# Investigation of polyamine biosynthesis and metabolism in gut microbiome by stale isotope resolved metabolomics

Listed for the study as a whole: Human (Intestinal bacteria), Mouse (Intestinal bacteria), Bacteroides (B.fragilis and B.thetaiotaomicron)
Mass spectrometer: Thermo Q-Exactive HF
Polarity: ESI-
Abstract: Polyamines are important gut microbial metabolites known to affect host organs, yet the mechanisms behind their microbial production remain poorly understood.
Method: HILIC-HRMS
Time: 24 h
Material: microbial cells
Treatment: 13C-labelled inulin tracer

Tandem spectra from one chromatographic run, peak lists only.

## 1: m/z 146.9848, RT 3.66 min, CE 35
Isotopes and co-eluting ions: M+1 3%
m/z 61.986 (I 18),
m/z 68.994 (I 381),
m/z 99.924 (I 40),
m/z 102.054 (I 188),
m/z 103.057 (I 40),
m/z 104.060 (I 22),
m/z 128.033 (I 96),
m/z 129.036 (I 15),
m/z 130.039 (I 22),
m/z 146.985 (I 999)

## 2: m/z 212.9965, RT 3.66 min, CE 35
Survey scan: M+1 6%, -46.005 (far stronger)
m/z 68.994 (I 363),
m/z 134.005 (I 999),
m/z 150.000 (I 191),
m/z 166.991 (I 199)

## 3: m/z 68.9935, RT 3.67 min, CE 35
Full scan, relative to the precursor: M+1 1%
m/z 68.994 (I 999)

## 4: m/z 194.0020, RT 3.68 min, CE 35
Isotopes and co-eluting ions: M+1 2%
m/z 68.993 (I 999),
m/z 94.014 (I 264),
m/z 166.991 (I 445),
m/z 171.898 (I 280),
m/z 174.943 (I 348),
m/z 179.928 (I 268)

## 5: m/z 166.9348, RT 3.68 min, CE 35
m/z 68.994 (I 999)

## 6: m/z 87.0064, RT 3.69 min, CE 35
m/z 51.966 (I 24),
m/z 59.012 (I 47),
m/z 62.007 (I 28),
m/z 68.994 (I 36),
m/z 69.928 (I 25),
m/z 87.006 (I 999)

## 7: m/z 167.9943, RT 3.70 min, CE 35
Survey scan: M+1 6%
m/z 68.994 (I 999),
m/z 69.997 (I 30)

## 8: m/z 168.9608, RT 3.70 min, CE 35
m/z 68.994 (I 999),
m/z 69.997 (I 459),
m/z 80.963 (I 214)

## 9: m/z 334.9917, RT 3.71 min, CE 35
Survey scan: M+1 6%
m/z 68.994 (I 999),
m/z 166.991 (I 913)

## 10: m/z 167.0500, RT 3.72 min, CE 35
m/z 68.994 (I 999)

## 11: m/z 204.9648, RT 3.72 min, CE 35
m/z 60.459 (I 837),
m/z 75.529 (I 724),
m/z 98.206 (I 818),
m/z 166.052 (I 999)

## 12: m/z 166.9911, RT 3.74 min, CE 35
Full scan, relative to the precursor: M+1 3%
m/z 68.994 (I 999),
m/z 166.991 (I 69)

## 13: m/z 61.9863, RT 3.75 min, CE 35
m/z 60.991 (I 19),
m/z 61.986 (I 999)

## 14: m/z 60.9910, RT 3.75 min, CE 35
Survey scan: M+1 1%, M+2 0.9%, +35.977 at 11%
m/z 60.991 (I 999)

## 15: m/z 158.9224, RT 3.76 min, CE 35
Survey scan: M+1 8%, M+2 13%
m/z 79.955 (I 999),
m/z 158.922 (I 108)

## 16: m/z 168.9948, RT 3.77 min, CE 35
m/z 68.994 (I 999),
m/z 69.997 (I 432),
m/z 80.963 (I 160)

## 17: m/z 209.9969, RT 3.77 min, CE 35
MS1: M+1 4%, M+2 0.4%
m/z 66.916 (I 88),
m/z 67.086 (I 89),
m/z 68.994 (I 999),
m/z 166.992 (I 439),
m/z 204.191 (I 97)

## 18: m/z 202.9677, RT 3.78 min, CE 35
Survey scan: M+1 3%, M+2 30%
m/z 55.424 (I 941),
m/z 55.522 (I 946),
m/z 61.228 (I 938),
m/z 69.793 (I 993),
m/z 128.775 (I 999)

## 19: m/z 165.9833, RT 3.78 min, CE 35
m/z 68.994 (I 999)

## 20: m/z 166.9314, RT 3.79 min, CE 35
m/z 68.994 (I 999)

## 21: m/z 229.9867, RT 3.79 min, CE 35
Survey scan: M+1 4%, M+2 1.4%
m/z 61.986 (I 999),
m/z 149.999 (I 60),
m/z 166.052 (I 39)

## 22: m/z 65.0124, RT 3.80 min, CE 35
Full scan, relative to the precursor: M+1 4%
m/z 63.991 (I 84),
m/z 65.012 (I 999)

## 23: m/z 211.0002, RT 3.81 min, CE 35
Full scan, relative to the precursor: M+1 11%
m/z 68.994 (I 999),
m/z 166.052 (I 31),
m/z 166.991 (I 490)

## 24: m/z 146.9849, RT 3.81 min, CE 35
m/z 61.986 (I 19),
m/z 68.994 (I 324),
m/z 96.988 (I 12),
m/z 99.923 (I 14),
m/z 102.054 (I 119),
m/z 103.057 (I 21),
m/z 128.033 (I 57),
m/z 146.985 (I 999)

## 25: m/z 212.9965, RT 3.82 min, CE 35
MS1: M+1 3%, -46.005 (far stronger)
m/z 56.072 (I 41),
m/z 68.994 (I 574),
m/z 80.963 (I 55),
m/z 134.004 (I 999),
m/z 149.999 (I 112),
m/z 166.991 (I 445)

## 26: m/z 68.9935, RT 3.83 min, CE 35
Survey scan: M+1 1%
m/z 63.956 (I 7),
m/z 65.040 (I 6),
m/z 68.994 (I 999)

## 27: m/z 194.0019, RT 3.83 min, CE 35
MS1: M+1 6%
m/z 61.101 (I 569),
m/z 68.994 (I 999),
m/z 87.778 (I 592),
m/z 114.771 (I 582),
m/z 117.934 (I 620),
m/z 183.246 (I 620)

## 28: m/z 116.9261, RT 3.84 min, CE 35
m/z 60.991 (I 41),
m/z 72.967 (I 15),
m/z 73.027 (I 22),
m/z 99.923 (I 176),
m/z 100.923 (I 16),
m/z 116.926 (I 999)

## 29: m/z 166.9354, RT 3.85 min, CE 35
m/z 68.994 (I 999)

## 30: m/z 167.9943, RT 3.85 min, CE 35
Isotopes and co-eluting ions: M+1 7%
m/z 68.994 (I 999),
m/z 69.997 (I 31)
